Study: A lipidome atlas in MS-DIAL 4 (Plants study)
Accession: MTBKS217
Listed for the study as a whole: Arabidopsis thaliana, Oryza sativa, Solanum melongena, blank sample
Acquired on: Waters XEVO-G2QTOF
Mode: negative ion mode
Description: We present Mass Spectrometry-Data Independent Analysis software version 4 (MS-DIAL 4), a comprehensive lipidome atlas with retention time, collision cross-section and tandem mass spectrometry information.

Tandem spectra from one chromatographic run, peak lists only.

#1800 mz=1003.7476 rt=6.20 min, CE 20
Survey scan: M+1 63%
113.0260 2
255.2322 44
256.2370 5
277.2020 3
277.2179 8
487.2966 1
488.2962 2
680.0660 2
743.5455 2
747.5134 6
748.5154 4
766.5228 1
1003.7501 100

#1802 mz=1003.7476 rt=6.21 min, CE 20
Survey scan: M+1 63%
231.0534 1
255.2325 34
256.2275 1
256.2396 2
257.2410 1
257.3220 1
269.2474 1
277.2160 8
278.2278 1
487.2874 2
560.1401 1
743.5215 3
744.5266 1
747.5036 5
748.5226 4
765.5124 1
999.9434 1
1003.7524 100

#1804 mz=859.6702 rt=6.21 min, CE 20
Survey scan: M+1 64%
137.0108 56
140.1668 9
173.0019 9
217.7564 9
273.3391 10
281.2411 12
346.6906 9
348.3255 9
353.3062 9
356.3170 9
364.3694 9
409.2425 29
448.2101 13
491.3258 25
578.6897 9
600.8143 9
785.5273 12
859.6576 100

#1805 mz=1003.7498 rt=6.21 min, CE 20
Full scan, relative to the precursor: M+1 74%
111.0070 2
113.0298 1
157.0146 2
175.0217 1
255.2312 29
256.2379 6
257.2384 1
277.2194 4
278.2207 1
487.2950 2
743.4924 1
743.5411 2
747.5056 8
748.5110 2
749.5126 1
765.5336 2
1003.7517 100

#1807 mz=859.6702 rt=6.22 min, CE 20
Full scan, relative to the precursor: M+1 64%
218.0703 18
255.2271 18
255.2414 33
256.2355 13
363.7356 11
384.2532 14
774.4716 20
774.6048 56
841.6265 11
859.6730 100

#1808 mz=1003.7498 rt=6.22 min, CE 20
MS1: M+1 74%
113.0168 1
231.0478 1
255.2325 24
256.2384 7
277.2186 5
487.2930 2
488.3009 2
488.4318 3
488.4946 2
488.8025 1
743.5253 2
743.5776 1
744.5638 1
747.5087 8
748.5195 5
765.5409 1
766.4811 2
1003.7520 100

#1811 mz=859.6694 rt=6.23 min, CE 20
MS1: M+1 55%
134.9010 12
167.9905 8
255.2333 16
256.9646 10
413.2143 14
452.0539 7
462.2581 11
494.9476 7
566.2175 19
605.2917 7
610.2697 8
629.1273 7
756.9482 17
810.8719 8
859.6601 100

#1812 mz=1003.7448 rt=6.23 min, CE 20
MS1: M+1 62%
255.2353 33
255.2999 1
256.2368 5
256.2837 2
257.2439 1
277.2198 6
277.3165 2
278.2237 1
469.2755 1
487.2921 1
743.5474 1
747.5136 6
747.6078 1
748.5159 5
765.4962 2
765.5524 1
766.5062 1
1003.7484 100

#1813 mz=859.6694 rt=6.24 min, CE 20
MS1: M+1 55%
113.0310 47
255.2348 100
353.0643 84
353.3255 66
755.5748 45

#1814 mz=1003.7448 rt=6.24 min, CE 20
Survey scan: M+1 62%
114.1256 1
139.0100 1
157.0146 1
185.0392 1
255.2331 29
256.2422 4
277.2179 9
413.8806 1
487.2907 1
725.5326 1
744.5159 1
744.5582 2
747.5068 7
747.5917 1
748.5139 1
765.5358 1
986.0530 3
1003.7532 100

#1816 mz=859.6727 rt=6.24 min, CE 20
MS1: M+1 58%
124.1589 37
137.0156 37
142.1534 35
202.8640 37
251.7360 35
348.9836 35
350.9147 35
417.1068 45
572.5553 35
789.6517 100
840.8796 35

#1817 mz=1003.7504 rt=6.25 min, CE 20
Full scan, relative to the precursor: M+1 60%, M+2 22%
113.0306 1
157.0150 1
255.2315 31
256.2343 5
257.2469 1
277.2165 8
279.2349 1
413.2505 1
712.2642 1
743.5679 1
747.5145 15
748.5081 2
765.4922 1
765.5463 1
821.3994 1
1003.7513 100

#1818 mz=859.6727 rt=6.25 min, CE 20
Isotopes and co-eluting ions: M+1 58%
283.2592 5
359.7595 5
508.3302 6
614.2734 7
683.2350 5
747.3819 5
859.6674 100

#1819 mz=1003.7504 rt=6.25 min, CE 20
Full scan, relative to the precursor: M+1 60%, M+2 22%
113.0200 2
157.0107 1
255.2330 38
256.2276 4
256.2427 4
277.2222 10
488.2990 2
509.7534 1
637.7702 3
725.5370 1
743.5264 2
744.5280 1
747.5096 7
748.5190 5
749.5136 1
765.5361 1
978.3649 2
1003.7528 100

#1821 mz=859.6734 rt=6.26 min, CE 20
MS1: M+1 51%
137.0093 7
153.0298 5
255.2336 15
310.1703 4
332.1114 4
419.2404 5
486.5055 4
527.9483 4
545.0638 4
681.5216 4
689.7083 4
724.5059 6
780.4631 10
810.3925 4
826.6656 4
827.4060 24
859.6660 100

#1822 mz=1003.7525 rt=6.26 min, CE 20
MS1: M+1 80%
140.0129 1
255.2027 2
255.2319 26
256.2314 5
277.2183 5
278.2314 1
311.2752 1
487.2844 1
577.6076 1
743.5474 1
744.5241 1
747.4993 9
748.5173 3
749.5340 1
765.5256 1
778.8373 1
987.0874 1
1003.7583 100

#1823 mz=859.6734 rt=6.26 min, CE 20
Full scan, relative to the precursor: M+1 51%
256.2415 100
277.2350 44
325.1316 62
353.3482 51
402.1142 38
523.5395 38
538.3340 82
789.9753 38

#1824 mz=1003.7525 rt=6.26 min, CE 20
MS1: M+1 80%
175.0245 2
188.9738 2
249.0478 1
252.8469 1
253.2546 1
255.2326 21
256.2319 8
277.2127 6
487.2798 1
487.3101 1
489.5925 1
743.5315 2
747.5033 8
748.5159 3
766.5226 1
767.5176 1
966.5171 1
1003.7484 100

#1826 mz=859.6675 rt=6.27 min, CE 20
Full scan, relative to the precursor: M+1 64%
153.1628 14
203.2176 12
257.0358 9
297.9788 8
531.6559 8
688.3763 8
859.6602 100

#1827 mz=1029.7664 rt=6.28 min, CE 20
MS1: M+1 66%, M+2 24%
255.2327 14
277.2193 1
277.2359 1
278.2284 1
279.1292 1
279.2311 7
280.2413 1
281.2474 1
311.2633 2
378.7740 1
749.5217 1
767.5241 3
768.5583 1
773.4718 1
773.5146 4
774.5266 1
791.5475 1
1029.7646 100

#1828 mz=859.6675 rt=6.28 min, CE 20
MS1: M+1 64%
112.9621 12
134.9012 34
271.9655 12
334.2505 12
417.2576 34
490.3436 14
681.6368 12
771.5894 32
824.3111 13
859.6572 100

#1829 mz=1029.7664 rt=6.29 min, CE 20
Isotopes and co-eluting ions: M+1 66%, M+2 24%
255.2332 18
256.2345 3
261.2194 2
277.2247 1
278.3491 3
279.2342 11
280.2195 1
280.2448 3
281.2457 2
282.2566 1
487.3052 1
750.5201 3
767.5303 3
773.5295 3
774.5206 4
775.5352 2
791.5505 1
1029.7578 100

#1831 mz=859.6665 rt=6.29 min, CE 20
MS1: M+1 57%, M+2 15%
121.1596 31
173.7904 41
196.9168 48
254.7223 31
410.1572 37
489.3504 100
570.3680 33
722.0349 56
786.4310 31

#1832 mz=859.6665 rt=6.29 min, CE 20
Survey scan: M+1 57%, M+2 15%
175.9502 11
283.2594 27
353.3420 13
380.3983 11
457.1744 11
507.3393 14
554.2770 11
566.8304 11
638.4124 11
792.5651 16
854.8647 11
859.6705 100

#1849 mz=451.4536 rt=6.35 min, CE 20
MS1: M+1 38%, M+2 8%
336.9980 2
451.4529 100

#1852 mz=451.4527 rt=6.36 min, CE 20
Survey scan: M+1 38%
451.4530 100

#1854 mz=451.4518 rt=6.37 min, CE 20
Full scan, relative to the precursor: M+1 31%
258.9810 1
451.4531 100

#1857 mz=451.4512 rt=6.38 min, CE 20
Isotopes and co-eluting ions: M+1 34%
300.2643 1
451.4525 100

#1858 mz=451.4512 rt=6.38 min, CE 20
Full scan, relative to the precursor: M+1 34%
451.4502 100
451.5287 1
451.6213 1
451.6755 1

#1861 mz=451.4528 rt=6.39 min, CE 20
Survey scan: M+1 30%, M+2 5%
451.4507 100

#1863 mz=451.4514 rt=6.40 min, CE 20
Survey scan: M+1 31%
329.9854 1
451.4512 100

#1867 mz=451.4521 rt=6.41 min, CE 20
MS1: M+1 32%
451.4524 100

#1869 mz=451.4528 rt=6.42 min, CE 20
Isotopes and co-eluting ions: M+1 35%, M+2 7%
353.9168 1
451.4534 100

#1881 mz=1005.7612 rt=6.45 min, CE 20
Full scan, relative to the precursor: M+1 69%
113.0229 1
157.0138 1
255.2320 33
255.3035 1
256.2331 3
256.2442 2
279.2274 11
280.2344 1
487.2800 2
516.0927 1
743.5322 3
749.5266 5
750.5276 4
767.5396 2
767.7686 1
1005.7650 100

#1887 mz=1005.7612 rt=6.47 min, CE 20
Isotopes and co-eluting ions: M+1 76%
113.0267 3
255.2327 33
256.2347 4
256.2495 3
279.2328 6
487.2905 2
743.5343 1
749.5259 9
750.5318 5
767.5223 1
768.5314 1
1005.7640 100

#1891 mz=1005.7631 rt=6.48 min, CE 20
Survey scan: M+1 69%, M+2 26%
113.0231 1
157.0139 2
255.2333 32
256.2346 6
257.2381 1
279.2352 8
280.2312 1
351.2675 1
487.2890 2
743.5443 2
744.5518 1
749.5259 7
750.5220 4
751.5250 1
767.5374 1
768.5321 1
1005.7643 100

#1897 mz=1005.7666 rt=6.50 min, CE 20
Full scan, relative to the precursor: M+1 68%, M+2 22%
113.0225 1
157.0139 1
255.2332 30
255.2931 1
256.2369 6
279.2282 8
280.2285 1
280.2437 1
311.2569 1
487.2961 1
488.2900 1
735.2872 1
743.5398 2
749.5264 10
750.5211 5
767.5273 1
768.5279 1
1005.7626 100

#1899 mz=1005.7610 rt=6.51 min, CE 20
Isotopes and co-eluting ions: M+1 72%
111.0086 1
113.0242 1
157.0065 1
175.0211 1
255.2329 31
256.2359 8
279.2302 5
487.2889 1
743.5233 2
744.5314 1
749.5262 10
749.7011 1
750.5249 4
751.5315 1
767.5506 1
768.5377 1
1005.7637 100

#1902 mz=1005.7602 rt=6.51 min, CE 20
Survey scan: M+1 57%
131.0409 1
255.2337 33
256.2171 1
256.2372 5
257.2526 1
279.2347 6
280.2384 1
487.2974 1
529.3129 2
743.5217 1
749.5308 9
750.5203 5
751.5212 1
767.5164 1
767.5868 1
768.5531 1
769.5506 1
1005.7714 100

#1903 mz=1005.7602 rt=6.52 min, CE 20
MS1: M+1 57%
255.2342 26
256.2380 3
279.2103 1
279.2330 3
487.3010 1
503.7472 1
511.2819 1
743.5370 2
744.5040 1
749.5262 9
750.5379 4
751.5299 1
767.5319 2
988.7974 1
1005.7646 100

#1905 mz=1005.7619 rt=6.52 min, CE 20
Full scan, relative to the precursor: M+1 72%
157.0142 1
231.0546 1
255.2317 32
256.2371 6
279.2054 2
279.2291 8
487.2937 1
707.5109 1
743.5479 1
744.5276 1
745.5424 1
749.5142 12
750.5093 5
751.5115 1
767.5168 1
1005.7596 100

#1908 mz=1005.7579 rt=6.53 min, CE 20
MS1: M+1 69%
157.0109 1
231.0423 1
255.2329 33
256.2358 6
261.8077 1
279.2312 7
335.7107 1
487.2936 2
743.5324 4
744.5660 1
749.5132 10
750.5139 5
750.5803 1
750.9730 1
767.5235 3
768.5323 1
949.3932 1
1005.7599 100

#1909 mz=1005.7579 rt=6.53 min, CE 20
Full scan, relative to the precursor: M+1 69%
255.2297 40
256.2369 4
279.1976 3
279.2276 3
279.2470 4
280.2371 1
487.2865 1
743.5002 1
749.5160 6
750.5238 4
768.5198 1
769.5384 1
1005.7650 100

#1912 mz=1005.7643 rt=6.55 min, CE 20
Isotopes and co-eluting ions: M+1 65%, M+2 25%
123.0507 1
157.0136 1
255.2310 24
256.2367 2
279.2316 4
482.8984 1
485.0233 1
568.9089 1
649.8735 1
704.2313 1
743.5551 1
749.5333 8
750.5250 1
750.5581 1
751.5150 1
767.5300 2
779.5471 1
1005.7660 100

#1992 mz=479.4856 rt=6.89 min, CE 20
152.0791 1
195.2301 1
217.2186 1
229.7995 1
272.7986 1
307.1391 1
335.1798 1
479.4900 100

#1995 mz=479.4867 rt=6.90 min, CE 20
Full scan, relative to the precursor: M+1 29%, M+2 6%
420.7708 1
479.4849 100

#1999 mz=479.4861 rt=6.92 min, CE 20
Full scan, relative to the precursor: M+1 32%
461.4678 1
479.4832 100

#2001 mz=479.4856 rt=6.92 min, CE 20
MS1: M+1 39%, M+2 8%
248.8057 2
479.4840 100

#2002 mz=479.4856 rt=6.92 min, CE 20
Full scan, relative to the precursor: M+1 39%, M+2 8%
268.1568 1
479.4859 100

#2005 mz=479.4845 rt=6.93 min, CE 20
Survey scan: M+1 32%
479.4844 100
479.6309 1

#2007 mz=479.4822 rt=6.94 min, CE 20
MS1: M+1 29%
132.0160 1
344.1578 1
479.4870 100

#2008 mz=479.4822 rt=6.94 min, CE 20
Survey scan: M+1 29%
367.4262 1
479.4846 100

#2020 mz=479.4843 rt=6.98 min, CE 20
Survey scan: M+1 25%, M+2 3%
122.0416 1
137.0069 2
157.9243 3
171.1132 1
177.8746 1
248.9874 1
377.0180 1
479.4871 100

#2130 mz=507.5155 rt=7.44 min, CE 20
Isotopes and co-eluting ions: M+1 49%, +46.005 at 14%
158.9766 1
219.0528 1
248.1888 1
250.9366 1
314.9841 1
353.3409 1
357.1693 1
443.3556 1
474.0974 1
478.0797 1
489.5085 1
502.7368 1
507.5184 100

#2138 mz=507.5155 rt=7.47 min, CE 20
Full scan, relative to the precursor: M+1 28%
131.9687 1
132.0135 4
165.0293 1
306.0470 1
337.7700 1
480.7448 1
502.2270 2
507.5188 100

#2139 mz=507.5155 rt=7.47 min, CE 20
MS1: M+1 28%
116.9365 2
147.9930 2
192.8326 2
301.8961 1
324.9712 2
386.1906 1
422.1714 2
481.7039 3
489.5274 2
507.5207 100
